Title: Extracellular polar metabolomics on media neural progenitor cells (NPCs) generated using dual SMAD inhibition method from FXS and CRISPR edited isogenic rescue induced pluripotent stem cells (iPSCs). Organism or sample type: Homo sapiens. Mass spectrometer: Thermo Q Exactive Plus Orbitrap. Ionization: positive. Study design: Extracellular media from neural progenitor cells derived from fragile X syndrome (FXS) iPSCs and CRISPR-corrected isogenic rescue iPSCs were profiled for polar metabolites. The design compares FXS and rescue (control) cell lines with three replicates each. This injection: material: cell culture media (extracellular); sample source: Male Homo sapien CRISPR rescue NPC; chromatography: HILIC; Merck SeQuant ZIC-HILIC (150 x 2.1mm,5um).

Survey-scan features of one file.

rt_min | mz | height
4.96 | 123.055 | 3.8e6
4.99 | 139.098 | 9.3e5
4.99 | 253.121 | 5.2e5
5.01 | 95.061 | 1.0e6
5.04 | 250.093 | 6.1e5
5.06 | 104.107 | 2.6e6
5.06 | 115.087 | 1.3e6
5.08 | 137.046 | 1.3e7
5.08 | 124.087 | 4.3e6
5.08 | 113.107 | 3.8e6
5.08 | 125.071 | 2.5e6
5.08 | 72.081 | 2.4e6
5.08 | 159.028 | 2.0e6
5.08 | 224.128 | 1.5e6
5.08 | 130.159 | 1.3e6
5.08 | 95.061 | 1.1e6
5.08 | 97.076 | 6.7e5
5.08 | 88.112 | 5.0e5
5.11 | 119.090 | 1.1e6
5.13 | 112.051 | 2.0e6
5.13 | 100.112 | 5.3e5
5.18 | 86.097 | 5.7e6
5.18 | 104.107 | 2.5e6
5.20 | 104.118 | 1.5e6
5.20 | 127.087 | 1.1e6
5.23 | 88.076 | 6.8e6
5.23 | 74.097 | 6.5e6
5.23 | 105.102 | 5.4e6
5.23 | 72.081 | 2.5e6
5.23 | 90.092 | 1.4e6
5.23 | 111.092 | 1.1e6
5.23 | 141.102 | 1.1e6
5.23 | 87.092 | 9.2e5
5.23 | 112.087 | 8.5e5
5.23 | 175.001 | 5.1e5
5.25 | 118.086 | 2.1e7
5.25 | 171.113 | 3.9e6
5.25 | 138.102 | 1.8e6
5.25 | 140.118 | 1.4e6
5.25 | 129.102 | 8.8e5
